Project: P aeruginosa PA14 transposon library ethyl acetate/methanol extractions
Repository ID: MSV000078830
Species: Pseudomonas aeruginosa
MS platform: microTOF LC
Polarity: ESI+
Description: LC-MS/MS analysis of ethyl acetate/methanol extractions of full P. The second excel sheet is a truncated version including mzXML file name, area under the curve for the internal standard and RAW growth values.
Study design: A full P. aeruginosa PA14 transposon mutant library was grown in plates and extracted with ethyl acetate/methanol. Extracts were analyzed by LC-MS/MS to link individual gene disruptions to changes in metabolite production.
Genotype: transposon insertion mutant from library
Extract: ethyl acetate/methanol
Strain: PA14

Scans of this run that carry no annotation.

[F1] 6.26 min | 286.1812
286.1841/80.7 230.1103/9.7 214.1157/7.5 202.0898/11.5 201.0762/20.4 200.0714/13.6 199.0927/11.8 198.0867/7.2 188.0650/21.9 186.0538/100.0 183.0777/10.0 176.0713/16.5 175.0629/66.7 172.0794/9.3 170.0869/12.5 157.0465/13.3 146.0645/7.2 132.0860/7.5 118.0768/9.3

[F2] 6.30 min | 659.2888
659.2894/100.0 638.3181/4.3 600.5035/3.9 581.4756/5.0 416.2494/4.3 409.1792/5.6 400.1396/3.7 391.1759/3.5 347.1792/4.8 337.0052/3.9 335.2173/3.9 334.1794/3.5 333.2828/6.2 286.1903/4.1 269.0614/5.2 259.0356/5.0 221.1776/4.1 213.1189/5.6 198.0867/6.2 169.0494/6.0

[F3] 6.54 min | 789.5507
789.5493/100.0 787.5675/6.4 786.5956/13.2 785.5676/8.6 729.5255/14.3 677.4307/15.1 674.4719/7.0 618.4063/5.7 617.4007/15.1 566.3299/7.7 565.2921/8.6 562.3393/10.1 505.2702/29.2 450.2213/7.2 374.0840/6.1 370.3087/7.0 354.1627/5.7 298.1069/7.7 297.0959/37.7 289.1909/7.5 280.9851/5.9 280.0994/5.9 279.0852/22.8 269.1143/7.7 261.0836/16.9 251.0963/10.7 247.1325/5.7 243.0611/7.2 235.1013/10.1 233.0824/19.1 226.0487/7.2 223.0972/5.5 217.0832/12.9 207.1010/23.2 205.1008/7.5 189.0887/13.6

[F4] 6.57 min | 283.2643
255.1619/7.5 247.2418/9.3 242.2559/7.2 229.1056/12.1 228.1130/8.5 227.0959/22.5 226.1001/100.0 223.0963/6.7 210.0960/6.2 209.0809/8.0 202.0896/10.3 200.0650/16.8 198.0832/7.2 197.0830/7.8 187.0837/5.9 186.0527/45.0 184.0707/5.9 183.0701/18.9 181.1851/7.8 181.0777/6.5 180.0800/10.9 175.0571/8.8 174.0582/8.0 163.1105/8.8 156.0654/9.3 149.1363/8.3 143.0814/8.8 120.0589/8.8 119.0829/8.0 115.0558/6.7 109.1006/15.8 97.0604/9.0 93.0709/11.9 83.0874/10.1 79.0573/8.0 73.0663/7.0

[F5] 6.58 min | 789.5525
789.5508/88.9 787.5846/11.4 786.5727/11.9 730.5450/14.8 729.5272/25.4 678.4314/8.6 677.4358/23.6 675.5291/11.1 618.4189/13.2 617.3958/11.1 506.2735/20.5 505.2822/12.2 450.2061/8.6 449.1923/9.3 437.3561/8.3 435.1461/13.7 407.3290/28.0 406.3294/100.0 393.1513/8.8 368.3351/9.1 361.3247/10.1 360.3243/26.7 314.2032/8.3 309.1367/10.4 297.0961/45.3 280.0880/18.1 279.0865/26.7 271.1562/9.1 258.1334/7.8 252.1064/7.8 251.0913/8.6 235.0933/27.5 207.1028/13.0 189.0916/10.9 184.0534/8.0 148.0491/7.8

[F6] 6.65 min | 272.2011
272.2001/100.0 270.1871/43.2 188.0614/5.4 186.0911/10.9 185.0830/13.3 184.0756/22.3 175.0603/17.1 173.0800/5.7 172.0779/14.9 169.0823/5.2 168.0809/8.2 167.0743/9.5 160.0721/15.2 159.0682/39.1 146.8648/8.2 143.0737/6.5

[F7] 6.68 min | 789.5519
789.5515/100.0 786.5786/16.4 730.5418/7.4 729.5262/8.2 678.4471/10.6 677.4186/11.4 675.4633/7.7 635.4062/6.9 617.4013/23.3 573.4187/6.6 566.2939/7.4 563.3286/8.5 519.4381/8.0 505.2873/13.0 457.2938/8.2 446.1581/14.1 440.7487/8.8 417.7590/10.1 391.1378/8.2 323.2357/8.8 314.3250/8.2 298.0937/13.3 297.0945/60.0 280.0946/12.2 279.0935/43.0 270.1228/8.5 269.0974/6.6 261.0707/11.4 258.1540/6.6 251.0995/17.5 235.0963/19.4 217.0858/13.5 207.1006/18.0 189.0944/6.4 187.0838/8.0 179.1831/7.4

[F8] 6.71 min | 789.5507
789.5544/100.0 787.5748/12.3 786.5774/10.3 731.5146/11.2 729.5378/25.8 678.4399/8.6 677.4393/10.3 617.3922/10.3 579.7705/9.2 565.3098/9.2 513.0081/12.3 505.2744/16.9 435.1523/10.9 409.2821/8.6 393.1574/9.7 365.1738/9.5 364.2851/8.6 317.1678/24.4 316.1924/8.6 297.0978/31.5 291.0305/10.6 286.1783/8.6 280.0874/19.2 279.0892/57.6 260.1743/9.5 251.0888/11.2 243.0702/8.6 236.1049/10.0 235.1044/39.8 234.0819/16.0 233.0785/18.1 226.9593/8.3 219.1818/8.6 215.0680/14.6 207.1073/20.9 197.9700/10.6

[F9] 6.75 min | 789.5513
789.5519/100.0 787.5933/7.9 786.5850/8.3 730.5363/5.9 729.5256/6.1 677.4224/9.1 618.4017/16.8 617.3928/15.0 594.2862/6.1 562.3409/8.7 505.2849/8.7 466.2647/5.5 436.1701/5.7 411.8775/6.9 353.1628/8.1 337.0865/5.7 331.2605/6.3 319.0800/5.3 298.1061/13.4 297.0972/38.1 287.1718/5.5 286.1681/12.8 279.0814/49.9 262.0790/6.5 261.0866/8.5 260.1648/6.3 251.0920/13.2 235.0892/15.8 233.0832/9.9 217.0790/10.5 207.1039/11.4 205.0844/11.2 195.1013/6.1 189.0891/9.3 145.0704/8.3 135.0840/5.3

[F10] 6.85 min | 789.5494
789.5565/97.1 786.5911/22.5 730.5267/6.0 729.5197/26.7 677.4188/5.5 674.4637/8.9 617.4032/15.5 579.1736/7.6 565.3015/10.9 562.3658/7.7 561.3499/6.9 506.2983/5.7 505.2772/15.0 353.1613/9.6 337.0761/5.1 317.1463/5.5 307.1751/5.8 298.0982/6.1 297.0954/42.5 286.1832/9.8 281.1024/7.3 279.0885/100.0 261.0807/17.5 254.1455/6.0 251.0957/22.6 235.1011/8.9 234.0844/7.3 233.0905/23.5 219.0691/5.0 217.0858/6.1 215.0716/6.6 207.0995/21.2 205.0865/7.4 189.0949/6.0 187.0783/7.0 145.0695/5.3

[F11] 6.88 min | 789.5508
789.5512/100.0 786.5927/9.2 730.5262/7.3 729.5297/18.4 678.4266/6.1 677.4283/13.3 673.4669/6.2 621.2830/5.3 618.4035/12.2 617.4014/26.6 562.3444/7.9 561.3415/5.7 506.2784/6.9 505.2757/18.4 353.1649/5.1 337.1387/5.4 314.2689/5.4 298.1082/8.7 297.0977/46.9 281.1023/5.0 280.0944/7.5 279.0857/69.8 261.0810/14.6 252.0911/5.5 251.0907/8.3 235.0957/8.9 233.0832/13.6 219.0652/7.8 215.0643/10.5 208.1075/11.7 207.1017/24.8 205.0898/10.4 190.0952/5.4 189.0938/8.6 187.0738/10.5 174.0502/5.3

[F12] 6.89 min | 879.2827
876.6329/2.6 875.5776/2.7 645.1487/2.8 581.4454/3.4 553.3887/2.7 475.0929/6.3 474.9635/3.5 474.1024/8.2 473.1009/44.4 472.1095/23.9 471.1082/100.0 448.2345/3.4 395.1701/2.8 379.1673/3.0 347.1082/2.7 324.1157/5.7 323.1101/4.3 305.1012/4.8 288.0266/2.6 287.0929/4.7 286.0219/4.0 278.1071/2.6 277.1088/2.9 270.0169/3.6 268.0279/2.7 264.0767/2.8 260.1039/2.9 231.0978/4.9 230.0622/3.7 221.0829/3.1 210.0871/2.7 173.1241/4.9 172.1134/9.9 129.1432/2.6 128.1456/2.7 116.0543/8.5

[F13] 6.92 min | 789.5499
789.5493/100.0 787.5664/23.0 787.4141/6.7 786.5696/15.2 729.5296/37.8 678.4451/7.8 677.4141/9.6 673.4683/7.6 618.4096/8.0 617.4036/24.4 565.2944/9.6 505.2705/22.6 491.2558/6.7 464.2579/6.3 435.5052/7.2 410.2238/6.3 353.1577/6.5 319.1802/6.5 298.0927/12.2 297.1005/26.1 287.1505/6.5 286.1684/6.5 279.0859/76.5 269.1029/10.7 261.0725/33.5 235.0947/10.0 234.0891/8.7 233.0759/12.6 217.0893/21.7 207.1005/7.4 193.0892/8.3 189.0926/23.9 187.0751/14.1 165.0865/6.1 159.0818/7.2 121.1018/6.7

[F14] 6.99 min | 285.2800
270.2552/10.1 261.1539/10.6 240.2371/10.6 228.0945/12.3 226.1188/13.7 216.1075/11.9 215.0967/15.0 201.0733/11.5 200.0698/41.0 198.0872/18.1 189.0810/12.8 188.0734/26.9 187.0670/38.3 186.0537/100.0 185.0932/9.3 184.0800/9.3 176.0729/34.4 175.0666/52.9 174.0504/22.0 162.0546/13.2 159.0663/26.0 158.0710/8.8 156.0818/12.8 147.0817/10.6 146.0611/22.5 144.1054/16.7 132.0790/10.1

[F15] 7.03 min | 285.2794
214.9466/11.0 202.0861/25.4 201.0830/13.9 200.0742/12.0 198.0957/12.0 189.0717/17.2 188.0729/68.9 187.0570/30.2 186.0543/100.0 176.0643/27.3 175.0616/81.8 174.0584/42.1 170.0620/9.1 159.0659/22.5 155.0638/12.0 147.0703/6.7 146.0626/34.0 130.0647/17.2 118.0630/11.5

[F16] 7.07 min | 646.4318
646.4305/100.0 644.4200/16.8 644.3005/11.3 643.2792/12.3 587.4163/10.7 586.4103/24.3 534.3125/12.9 511.4071/11.3 488.3221/12.9 479.3344/10.7 478.3415/9.4 477.3277/11.0 474.4077/10.0 474.2858/23.0 415.2616/11.0 414.2361/9.4 412.2407/14.2 376.2033/10.4 362.1657/9.4 318.0427/10.7 298.1597/10.0 281.1721/9.7 280.1500/28.1 265.1188/10.4 263.1480/15.5 262.1394/16.2 260.1653/8.7 244.1301/21.7 234.1476/10.7 223.0920/10.0 218.1545/10.7 216.1318/23.0 195.0572/9.7 189.1296/13.3 188.1316/12.0 186.0566/9.7

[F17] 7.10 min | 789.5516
789.5491/100.0 787.5956/14.4 787.0273/5.8 786.5853/8.6 730.9435/5.3 730.5236/16.8 729.5205/10.8 677.4230/8.8 674.4779/9.7 618.3974/14.0 617.4023/24.8 604.4771/5.3 565.2970/5.8 505.2749/5.9 395.3089/7.9 394.2957/6.8 353.1613/12.0 326.1530/5.2 298.1005/12.5 297.1008/41.5 280.0874/11.9 279.0855/58.7 270.1916/5.3 262.0913/6.7 261.0822/12.3 251.0934/20.1 235.1026/9.5 234.0818/7.9 233.0837/14.7 230.1489/5.2 219.0685/8.6 217.0896/15.2 207.1004/12.3 205.0819/9.7 188.0790/8.3 187.0778/7.9

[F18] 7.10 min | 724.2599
722.4554/3.1 687.2144/4.0 686.2302/17.9 685.2294/67.7 684.2319/49.2 683.2349/100.0 669.1964/10.3 668.2013/7.8 667.2067/24.8 628.1705/4.8 627.1690/9.1 611.1736/3.8 608.4012/3.5 503.3236/5.0 493.1463/3.8 417.0916/3.1 416.1060/3.6 415.1087/4.9 414.2618/5.1 399.0728/6.6 388.2563/4.2 369.0591/5.3 361.0441/9.0 359.0473/15.6 335.2171/3.1 333.0387/3.7 316.2943/3.2 313.0831/3.4 311.0182/3.3 301.1351/3.2 260.1549/3.8 223.0583/3.1 191.1422/3.0 171.1358/3.2 150.0256/3.1 86.0986/3.0

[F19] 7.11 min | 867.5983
643.3062/2.3 605.4804/2.2 480.3197/2.1 479.3378/6.0 478.3214/22.8 477.3187/100.0 475.3575/16.9 474.3531/26.1 417.3058/2.7 414.2743/4.2 413.2702/7.9 393.3083/3.5 365.1932/9.7 363.2419/2.6 362.2295/3.1 302.1832/2.1 244.1646/4.5 171.0661/16.0 153.0516/7.7

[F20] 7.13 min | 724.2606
701.2327/3.2 686.2372/12.5 685.2303/37.6 684.2335/41.0 683.2365/100.0 669.1927/3.9 668.1931/7.3 667.1994/12.2 629.1738/3.2 627.1797/8.9 549.2221/3.3 495.0498/3.4 491.3693/3.6 433.1312/6.8 421.0226/4.2 417.1136/5.0 415.1091/6.9 413.2679/4.5 403.1032/3.3 399.0872/3.7 361.2162/4.4 361.0386/3.7 359.0448/4.9 336.1866/3.1 335.0358/3.7 333.0331/6.9 309.0810/3.6 301.1365/3.2 283.0880/3.2 281.1176/3.3 279.1176/4.3 271.0620/3.0 246.9615/3.0 205.1185/3.3 199.1107/3.2 188.0617/3.6

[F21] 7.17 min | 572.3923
572.3970/100.0 570.4350/3.3 513.3797/3.0 512.3746/17.3 486.3528/2.2 461.2641/10.2 460.2716/27.5 418.2550/2.0 401.2523/2.4 400.2475/12.4 392.2992/2.4 348.1436/3.8 317.1766/7.4 313.1401/2.2 288.1217/5.7 268.1570/2.2 267.1446/5.1 266.1411/40.0 249.1336/3.4 248.1296/21.1 230.1208/5.4 229.1255/1.9 221.1337/2.6 220.1375/10.6 219.0123/2.9 211.0955/2.6 203.1251/3.3 202.1248/12.3 193.1216/4.8 188.0619/2.8 175.1119/2.2 174.1247/3.7 150.0571/2.0 147.0738/2.5 124.1117/2.9 120.0522/2.4

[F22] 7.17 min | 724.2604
686.2360/7.6 685.4406/4.1 685.2330/33.4 684.2446/42.8 683.2346/100.0 669.1851/10.1 667.2100/12.9 626.2820/4.3 453.2915/4.4 448.4911/4.4 433.1151/4.3 416.1068/7.6 415.1031/7.3 401.0970/4.0 399.0788/7.2 396.2480/4.0 393.3098/4.8 391.2940/7.2 384.3358/5.3 374.2314/4.4 365.3206/4.4 360.0523/4.1 349.0733/5.6 344.2049/8.6 333.0459/5.1 319.1125/5.3 293.1662/4.5 278.7029/6.0 254.8062/4.5 241.2060/3.8 236.9484/4.4 235.1465/4.5 228.1905/5.3 224.0499/5.0 216.0979/5.1 147.1048/4.1

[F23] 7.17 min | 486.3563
486.3524/100.0 484.4850/4.1 483.3733/10.9 446.3205/3.7 443.3092/5.5 429.2371/7.4 391.2268/4.5 375.2390/16.6 374.2306/68.8 371.2164/3.9 297.2512/4.9 283.2008/4.5 269.0512/4.7 263.1041/5.1 262.1073/21.3 255.2948/6.2 246.1211/5.8 232.1262/4.9

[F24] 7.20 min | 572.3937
572.3939/100.0 514.3907/3.1 513.3633/4.4 512.3710/22.1 510.7874/2.0 506.7330/2.9 486.3380/2.0 461.2671/4.8 460.2682/23.6 449.3278/2.9 401.2476/4.3 400.2422/14.9 356.2520/2.1 349.1718/2.0 348.1433/2.9 317.1768/3.7 304.0442/3.0 288.1994/2.4 288.1214/8.0 267.1444/8.8 266.1418/32.5 265.1243/2.1 249.1283/3.1 248.1321/21.5 247.1017/2.7 231.1267/1.9 230.1161/3.2 221.1207/3.3 220.1336/9.4 203.1304/4.3 202.1222/13.0 175.1105/3.3 174.1276/3.9 147.1200/4.8 129.0997/2.0 97.0291/4.5

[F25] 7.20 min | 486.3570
486.3559/100.0 484.4001/2.2 483.3766/2.7 468.4704/1.6 447.2630/1.6 375.2309/12.2 374.2290/61.7 362.2079/1.6 347.9753/2.3 296.8992/1.4 269.1031/1.7 262.1043/6.0 261.1510/1.7 261.0296/2.0 211.0952/1.4 204.1702/2.3 203.1877/1.5 172.0042/1.4 153.1253/1.4

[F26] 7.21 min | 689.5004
689.5072/100.0 687.5606/5.6 632.4368/6.8 631.5081/6.4 579.3718/5.2 578.3777/26.8 577.3658/19.1 528.3084/5.9 498.7867/8.2 496.4264/4.9 467.2709/7.3 466.3069/4.7 465.2462/17.9 459.2999/5.9 444.3828/6.1 435.3194/8.7 409.1920/5.4 391.1884/5.6 354.3657/5.9 354.1377/6.1 353.2626/4.7 353.1245/6.6 352.3647/6.1 350.2620/4.7 320.1833/4.9 302.1805/5.4 301.1317/6.4 286.1794/7.1 261.3181/4.5 241.0671/6.1 230.2457/6.4 229.1541/7.8 227.1611/6.4 219.1252/6.6 213.1375/5.2 211.0674/5.9

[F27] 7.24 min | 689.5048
689.5044/100.0 687.4424/3.9 686.9746/3.9 578.3922/8.7 577.3703/9.7 534.4051/6.0 521.2986/4.8 467.2656/4.8 466.2442/5.3 465.2327/16.8 454.6935/5.7 422.2486/4.2 421.2442/4.2 420.2505/6.0 410.1977/4.1 409.1913/4.4 408.1949/5.5 404.3576/6.7 404.2679/5.7 403.2689/4.6 354.1252/6.0 353.1183/5.3 332.2590/3.7 309.3047/4.9 298.2071/4.4 297.0525/3.9 295.6918/4.9 288.1989/5.3 286.1874/6.5 272.2066/3.9 223.1533/7.1 221.0350/5.8 205.1090/5.7 193.0547/4.6 171.1357/3.5 123.1160/5.8

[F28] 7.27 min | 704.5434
699.2415/8.1 645.3739/7.2 592.4072/8.1 591.3867/21.5 574.4095/9.3 546.4167/14.7 480.2805/8.3 463.2856/7.4 462.2870/49.9 435.2911/30.4 434.2922/54.1 416.2841/16.7 367.1371/10.1 351.1649/12.9 350.1621/63.0 349.1223/7.2 334.1789/8.9 332.1476/12.5 323.1721/22.1 322.1656/100.0 305.1573/11.3 304.1561/88.9 288.1990/9.1 287.1482/15.3 286.1437/65.6 276.1606/8.7 263.1313/13.9 262.1478/7.6 245.1235/44.1 244.1345/13.7 235.1360/9.5 228.1032/7.4 226.1222/14.9 217.1164/10.7 190.1240/21.9 188.1110/10.5

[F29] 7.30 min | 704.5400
617.9824/9.7 593.3970/8.8 592.3943/19.3 591.3904/37.2 546.4135/17.9 480.2752/16.5 479.2562/27.0 463.2890/22.6 462.2911/70.8 435.2957/32.9 434.2935/100.0 424.2987/8.2 351.1606/32.5 350.1603/86.2 349.1270/15.0 323.1718/15.0 322.1666/96.1 305.1640/20.0 304.1546/78.4 288.1626/10.9 287.1530/9.5 286.1468/70.8 276.1594/13.8 263.1312/13.8 258.1483/13.4 249.1098/7.2 245.1241/41.6 244.1313/13.0 229.1270/9.1 226.1248/7.6 217.1192/20.6 190.1227/51.6 188.1054/14.2 185.1015/7.2 135.0843/8.4 102.0975/7.4

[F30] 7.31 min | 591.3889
591.3804/100.0 589.4349/6.7 588.5675/5.0 588.4129/10.2 535.3323/5.5 533.3777/15.4 531.3511/5.7 481.4867/5.7 481.2779/9.7 480.2706/9.3 479.2711/20.4 476.2838/5.7 421.2581/8.3 390.2310/6.4 379.2787/6.2 369.1679/4.8 367.1377/5.7 331.2728/4.8 324.2337/5.7 310.3262/5.7 279.1603/5.9 266.1522/4.8 231.0783/5.2 226.0769/7.6 214.0784/7.6 213.0739/29.7 211.0674/5.9 200.0743/5.2 195.0646/13.8 193.1302/6.2 193.0505/16.6 185.0806/6.7 179.1065/5.2 177.1668/8.1 177.0833/7.6 139.0768/6.7

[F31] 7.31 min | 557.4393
557.4374/100.0 555.4941/11.2 555.3544/7.3 554.3853/7.9 496.3555/9.9 467.4501/7.3 448.2477/8.3 374.3049/10.6 371.2406/6.3 302.1724/10.9 290.2157/8.3 288.1898/36.3 284.2097/11.6 256.1304/7.9 244.1648/7.9 186.1349/7.6

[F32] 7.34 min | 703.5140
703.5131/100.0 593.4164/2.0 592.4013/11.3 591.3880/20.5 574.4088/2.8 546.4071/2.8 517.3056/2.6 480.2731/7.6 479.2606/11.8 463.2934/5.2 462.2832/19.3 435.2899/7.6 434.2902/21.3 416.2715/2.7 368.1615/2.3 367.1341/3.0 351.1630/3.8 350.1600/16.2 349.1227/1.9 332.1554/1.8 323.1705/6.5 322.1660/27.7 305.1623/3.9 304.1549/20.8 288.1924/2.1 287.1429/6.7 286.1401/23.4 281.1363/3.9 277.1619/2.1 276.1646/3.6 253.0689/2.8 245.1211/9.6 235.1239/3.3 226.1346/1.8 209.0847/2.2 190.1233/5.4

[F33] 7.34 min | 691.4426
691.4420/100.0 689.4944/17.3 688.4697/14.4 633.4178/6.7 632.4210/4.6 631.4135/10.8 579.3138/4.2 576.3595/5.5 519.2916/15.1 517.8857/3.7 465.2682/3.8 459.2795/5.0 407.1669/4.8 404.2178/4.4 403.2188/6.0 381.2181/4.9 347.1550/5.7 326.1674/8.3 325.1599/16.8 307.1542/13.0 270.1073/4.5 269.1032/38.3 251.0952/52.4 245.1420/3.8 233.0809/11.8 224.0976/5.3 223.0950/8.3 215.0747/5.1 207.0953/4.7 206.0853/7.3 205.0865/21.7 190.0777/3.5 189.0884/5.9 187.0779/10.8 163.0702/4.1 141.0684/4.4

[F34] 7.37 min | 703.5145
703.5152/100.0 594.4106/1.6 593.4288/1.3 592.3975/5.8 591.3870/20.6 574.4147/1.3 547.4116/1.6 535.3306/1.4 517.3229/1.3 480.2756/2.1 479.2592/16.2 463.2846/2.9 462.2816/8.7 461.2495/1.5 435.2940/2.9 434.2884/5.9 416.2798/1.1 367.1377/3.1 351.1618/1.5 350.1618/11.3 332.1553/1.4 323.1671/2.2 322.1667/13.1 305.1438/1.2 304.1538/11.8 287.1476/1.5 286.1458/11.3 281.1410/1.1 276.1599/2.2 268.1322/1.1 258.1464/1.3 253.0746/1.1 245.1178/4.8 240.1405/1.1 226.1157/1.1 190.1236/5.4

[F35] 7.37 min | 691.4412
691.4398/100.0 689.4965/20.8 688.4758/20.4 633.4455/6.3 632.4282/12.4 631.4104/30.9 579.3113/10.3 572.3965/6.6 525.2960/5.1 521.3079/7.3 519.2983/15.6 517.3294/8.3 517.1323/5.7 516.3320/14.3 459.2691/14.9 407.1712/5.7 325.1617/8.8 308.1500/8.7 307.1567/7.7 290.1439/7.6 271.1151/8.7 270.1127/11.5 269.1054/77.1 252.0996/9.0 251.0931/59.2 234.0870/12.8 233.0868/21.9 223.0998/23.4 216.1417/5.1 215.0714/6.2 207.0956/5.9 206.0932/6.8 205.0863/29.9 189.0881/11.3 187.0768/16.7 177.0956/8.7

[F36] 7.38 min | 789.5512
789.5538/75.5 787.5291/5.2 729.5444/6.0 677.4240/8.0 618.4046/6.8 617.4135/6.0 543.3146/5.4 531.4790/5.1 505.2971/9.6 437.3443/4.8 409.2188/7.1 353.1665/16.4 322.2404/4.6 298.1071/4.5 297.0992/61.4 288.2001/8.9 280.0909/8.4 279.0867/100.0 271.1466/5.4 270.0352/4.8 269.1011/10.7 263.8493/5.4 261.0843/20.3 260.0631/6.2 251.0936/12.2 244.0924/5.8 241.1073/4.8 235.0979/10.0 233.0846/27.0 229.1546/4.5 207.1139/6.0 206.0878/13.9 205.0874/14.7 187.0803/7.0 165.0953/4.9 151.0897/4.4

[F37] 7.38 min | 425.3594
423.7825/2.8 423.3301/100.0 422.3593/7.3 408.2884/7.5 407.2958/9.1 391.2498/8.0 383.1875/3.1 319.3179/3.4 294.0512/4.5 227.1040/4.2 215.0499/3.0 203.1065/3.6

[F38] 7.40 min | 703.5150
703.5170/100.0 647.4667/0.6 594.3936/0.6 593.4055/1.0 592.3929/4.6 591.3904/19.9 574.4139/0.6 546.4141/0.5 517.3125/0.7 480.2693/1.9 479.2666/9.1 463.2838/1.0 462.2891/3.9 461.2506/2.4 435.2891/1.6 434.2921/3.4 391.2777/0.7 368.1482/1.4 367.1364/3.9 351.1609/1.2 350.1591/4.1 332.1485/1.3 323.1696/0.7 322.1670/4.6 304.1547/3.0 286.1503/3.4 280.1495/0.6 276.1682/1.3 268.1432/0.5 253.0741/1.0 246.1225/0.8 245.1165/1.3 226.1237/0.6 190.1228/0.9 188.1094/0.5 181.0488/0.7

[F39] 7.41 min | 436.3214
436.3257/100.0 434.3647/5.5 406.2721/4.6 381.2566/4.6 380.2518/26.0 351.2184/9.3 215.1906/4.4 193.1222/5.7

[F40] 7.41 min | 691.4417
691.4459/61.7 689.5067/18.6 688.4802/36.9 632.4322/10.8 629.4835/15.1 628.4551/11.5 579.3245/11.5 577.3032/10.0 576.3633/9.3 566.3914/12.2 516.3375/14.7 515.3229/9.0 364.2138/10.4 354.3912/12.9 350.2515/9.3 340.2273/11.1 325.1599/20.1 321.2006/15.4 308.1526/29.8 291.1325/11.1 287.1736/12.2 277.1468/10.0 269.1038/45.5 263.1151/10.0 262.1545/13.3 260.1767/9.3 254.0647/9.7 251.2279/10.8 251.0918/100.0 245.1428/9.7 236.1452/13.6 233.0824/24.7 218.1471/9.0 216.1069/10.0 205.0873/38.7 177.0912/11.5
